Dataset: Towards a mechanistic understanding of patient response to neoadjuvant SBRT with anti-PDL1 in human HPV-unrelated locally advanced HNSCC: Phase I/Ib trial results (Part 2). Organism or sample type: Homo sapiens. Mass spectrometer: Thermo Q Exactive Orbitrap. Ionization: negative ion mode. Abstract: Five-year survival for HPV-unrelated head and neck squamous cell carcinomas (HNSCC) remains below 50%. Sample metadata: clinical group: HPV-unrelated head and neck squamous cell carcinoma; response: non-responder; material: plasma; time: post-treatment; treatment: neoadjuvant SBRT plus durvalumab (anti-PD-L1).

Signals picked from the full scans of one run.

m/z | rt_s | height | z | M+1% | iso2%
213.016 | 39 | 3.9e5 | - | - | -
364.978 | 39 | 3.7e5 | - | - | -
403.020 | 39 | 3.6e5 | - | - | -
267.072 | 39 | 3.4e5 | - | - | -
334.950 | 39 | 3.2e5 | - | - | -
183.015 | 39 | 3.2e5 | - | - | -
271.103 | 39 | 3.1e5 | - | - | -
252.947 | 39 | 3.0e5 | - | - | -
392.992 | 39 | 2.9e5 | - | - | -
350.963 | 39 | 2.7e5 | - | - | -
282.957 | 39 | 2.6e5 | - | - | -
164.956 | 39 | 2.5e5 | - | - | -
141.016 | 40 | 4.4e7 | 1 | 4 | 1
167.020 | 40 | 2.8e7 | 1 | 5 | -
127.000 | 40 | 2.0e7 | 1 | 3 | 1
179.055 | 40 | 1.2e7 | 1 | 7 | 1
305.023 | 40 | 4.9e6 | 1 | 8 | 2
181.071 | 40 | 4.3e6 | 1 | 6 | -
223.019 | 40 | 4.2e6 | 1 | 6 | -
291.007 | 40 | 3.7e6 | - | - | -
387.026 | 40 | 2.8e6 | 1 | 9 | -
103.039 | 40 | 2.5e6 | - | - | -
88.039 | 40 | 2.5e6 | - | - | -
209.004 | 40 | 2.4e6 | - | - | -
101.023 | 40 | 2.4e6 | - | - | -
225.061 | 40 | 2.3e6 | - | - | -
119.034 | 40 | 2.2e6 | - | - | -
113.023 | 40 | 2.0e6 | - | - | -
161.044 | 40 | 2.0e6 | 1 | 5 | -
71.012 | 40 | 1.9e6 | - | - | -
239.077 | 40 | 1.6e6 | 1 | 11 | -
143.034 | 40 | 1.4e6 | - | - | -
170.042 | 40 | 1.2e6 | - | - | -
469.029 | 40 | 1.1e6 | - | - | -
227.064 | 40 | 1.1e6 | - | - | -
118.050 | 40 | 9.9e5 | - | - | -
156.027 | 40 | 8.7e5 | - | - | -
74.023 | 40 | 8.5e5 | - | - | -
213.049 | 40 | 7.4e5 | - | - | -
131.034 | 40 | 6.7e5 | - | - | -
177.039 | 40 | 6.4e5 | - | - | -
321.080 | 40 | 6.3e5 | - | - | -
359.119 | 40 | 5.5e5 | - | - | -
131.081 | 40 | 5.5e5 | - | - | -
217.048 | 40 | 5.3e5 | - | - | -
249.024 | 40 | 5.1e5 | - | - | -
551.032 | 40 | 4.9e5 | - | - | -
430.969 | 40 | 4.8e5 | - | - | -
185.042 | 40 | 4.4e5 | - | - | -
168.017 | 40 | 3.5e5 | - | - | -
378.956 | 40 | 3.3e5 | - | - | -
159.029 | 40 | 3.2e5 | - | - | -
238.994 | 40 | 3.1e5 | - | - | -
512.972 | 40 | 3.0e5 | - | - | -
174.087 | 40 | 2.7e5 | - | - | -
166.012 | 40 | 2.6e5 | - | - | -
92.024 | 40 | 2.6e5 | - | - | -
307.064 | 40 | 2.5e5 | - | - | -
460.958 | 40 | 2.5e5 | - | - | -
364.940 | 40 | 2.5e5 | - | - | -
309.068 | 40 | 2.5e5 | - | - | -
325.125 | 40 | 2.4e5 | - | - | -
85.028 | 40 | 2.4e5 | - | - | -
528.946 | 40 | 2.4e5 | - | - | -
235.008 | 40 | 2.3e5 | - | - | -
446.943 | 40 | 2.2e5 | - | - | -
268.104 | 40 | 2.2e5 | - | - | -
320.034 | 40 | 1.9e5 | - | - | -
154.061 | 40 | 1.4e6 | 1 | 7 | -
115.050 | 40 | 4.5e5 | - | - | -
133.049 | 40 | 3.6e5 | - | - | -
151.060 | 40 | 2.9e5 | - | - | -
285.989 | 40 | 2.1e5 | - | - | -
346.057 | 40 | 1.9e5 | - | - | -
197.031 | 41 | 4.7e6 | 1 | 6 | 6
114.055 | 41 | 4.6e6 | 1 | 5 | -
223.082 | 41 | 1.9e6 | 1 | 7 | -
196.058 | 41 | 1.2e6 | - | - | -
209.066 | 41 | 9.4e5 | - | - | -
163.060 | 41 | 7.0e5 | - | - | -
182.042 | 41 | 6.5e5 | - | - | -
146.081 | 41 | 2.6e5 | - | - | -
278.062 | 41 | 2.2e5 | - | - | -
130.086 | 41 | 9.2e6 | 1 | 7 | -
172.990 | 41 | 6.7e6 | 1 | 6 | -
116.070 | 41 | 5.3e6 | 1 | 6 | -
129.054 | 41 | 4.3e6 | 1 | 7 | -
224.061 | 41 | 4.2e6 | 2 | 20 | -
180.066 | 41 | 2.8e6 | - | - | -
198.074 | 41 | 2.7e6 | - | - | -
212.002 | 41 | 2.0e6 | - | - | -
212.090 | 41 | 1.8e6 | - | - | -
117.054 | 41 | 1.5e6 | - | - | -
115.039 | 41 | 1.4e6 | - | - | -
178.050 | 41 | 1.4e6 | - | - | -
112.050 | 41 | 1.3e6 | - | - | -
230.012 | 41 | 1.3e6 | - | - | -
188.985 | 41 | 1.2e6 | - | - | -
184.058 | 41 | 9.1e5 | - | - | -
312.823 | 41 | 7.8e5 | - | - | -
326.088 | 41 | 7.0e5 | - | - | -
243.062 | 41 | 6.1e5 | - | - | -
121.028 | 41 | 5.8e5 | - | - | -
280.078 | 41 | 4.8e5 | - | - | -
246.075 | 41 | 4.7e5 | - | - | -
362.081 | 41 | 3.5e5 | - | - | -
131.070 | 41 | 2.9e5 | - | - | -
348.065 | 41 | 2.4e5 | - | - | -
232.059 | 41 | 2.2e5 | - | - | -
128.070 | 41 | 2.1e5 | - | - | -
266.062 | 41 | 2.1e5 | - | - | -
376.097 | 41 | 2.0e5 | - | - | -
430.068 | 41 | 2.0e5 | - | - | -
188.045 | 41 | 1.9e5 | - | - | -
373.010 | 41 | 2.5e6 | 1 | 10 | -
164.071 | 41 | 1.4e6 | 1 | 8 | -
455.013 | 41 | 1.1e6 | - | - | -
403.000 | 41 | 7.9e5 | 1 | 11 | -
485.003 | 41 | 4.8e5 | 1 | 11 | 6
292.011 | 41 | 3.0e5 | - | - | -
537.016 | 42 | 6.9e5 | 1 | 12 | -
552.990 | 42 | 5.1e5 | 1 | 15 | 11
634.994 | 42 | 3.2e5 | 1 | 21 | 12
567.006 | 42 | 3.1e5 | - | - | -
619.020 | 42 | 2.8e5 | - | - | -
605.004 | 42 | 2.4e5 | 1 | 18 | -
203.082 | 42 | 4.5e5 | 1 | 12 | -
702.981 | 42 | 2.0e5 | - | - | -
276.992 | 42 | 1.8e6 | - | - | -
358.995 | 42 | 1.5e6 | 1 | 10 | 3
388.984 | 42 | 9.5e5 | 1 | 11 | -
320.997 | 42 | 8.3e5 | - | - | -
306.981 | 42 | 7.8e5 | 1 | 7 | -
440.998 | 42 | 7.7e5 | 1 | 10 | 4
470.987 | 42 | 6.2e5 | 1 | 13 | 9
374.969 | 42 | 5.9e5 | 1 | 8 | -
523.001 | 42 | 5.1e5 | 1 | 14 | -
456.972 | 42 | 5.0e5 | 1 | 12 | 8
426.982 | 42 | 4.4e5 | - | - | -
538.975 | 42 | 4.3e5 | 1 | 13 | 10
508.985 | 42 | 3.3e5 | 1 | 17 | -
524.959 | 42 | 3.0e5 | 1 | 13 | -
620.978 | 42 | 2.8e5 | 1 | 19 | 14
145.097 | 42 | 2.4e5 | - | - | -
486.961 | 42 | 2.1e5 | - | - | -
606.962 | 43 | 2.3e5 | 1 | 13 | -
156.990 | 44 | 1.4e6 | - | - | -
187.006 | 45 | 9.7e5 | 1 | 8 | 4
344.979 | 45 | 7.7e5 | 1 | 9 | -
292.966 | 45 | 3.8e5 | - | - | -
360.953 | 45 | 3.2e5 | 1 | 8 | -
442.956 | 45 | 2.9e5 | - | - | -
194.988 | 45 | 8.9e5 | - | - | -
262.976 | 45 | 8.6e5 | 1 | 5 | -
142.974 | 45 | 7.1e5 | - | - | -
330.963 | 45 | 3.4e5 | 1 | 6 | -
412.967 | 45 | 2.1e5 | - | - | -
112.984 | 45 | 6.3e6 | 1 | 2 | 1
180.972 | 45 | 3.9e5 | - | - | -
248.960 | 45 | 3.9e5 | - | - | -
128.958 | 45 | 3.2e5 | - | - | -
181.009 | 47 | 2.3e5 | - | - | -
113.021 | 47 | 1.9e5 | - | - | -
99.005 | 48 | 8.0e5 | - | - | -
166.993 | 48 | 2.9e5 | - | - | -
232.965 | 48 | 2.5e5 | - | - | -
84.989 | 48 | 7.5e5 | - | - | -
218.949 | 48 | 4.5e5 | - | - | -
152.977 | 48 | 3.3e5 | - | - | -
234.923 | 48 | 2.4e5 | - | - | -
190.954 | 49 | 4.3e5 | - | - | -
206.928 | 49 | 2.1e5 | - | - | -
162.959 | 49 | 3.8e5 | - | - | -
228.931 | 49 | 2.1e5 | - | - | -
100.984 | 49 | 2.0e5 | - | - | -
180.066 | 53 | 5.2e5 | 1 | 9 | -
130.086 | 53 | 2.8e6 | 1 | 7 | 1
134.893 | 62 | 4.6e5 | - | - | -
94.979 | 63 | 2.4e5 | - | - | -
68.013 | 68 | 4.3e5 | - | - | -
91.029 | 70 | 2.2e5 | - | - | -
129.054 | 74 | 3.9e5 | 1 | 6 | -
100.998 | 75 | 2.4e5 | 1 | 2 | -
91.029 | 78 | 2.1e5 | - | - | -
164.071 | 82 | 7.1e5 | 1 | 10 | -
380.714 | 82 | 2.2e5 | - | - | -
178.050 | 82 | 2.0e5 | 1 | 8 | -
91.029 | 84 | 2.0e5 | - | - | -
91.029 | 88 | 2.0e5 | - | - | -
91.029 | 94 | 2.0e5 | - | - | -
188.985 | 96 | 1.9e5 | 1 | 7 | 5
115.050 | 100 | 4.9e5 | 1 | 4 | -
98.023 | 100 | 4.0e5 | 1 | 4 | -
113.034 | 100 | 3.8e5 | - | - | -
74.023 | 100 | 2.7e5 | - | - | -
92.024 | 100 | 2.5e5 | - | - | -
85.003 | 100 | 2.3e5 | - | - | -
312.823 | 102 | 8.2e5 | 1 | 2 | -
75.007 | 102 | 2.5e5 | 1 | 2 | -
112.984 | 102 | 8.3e5 | - | - | -
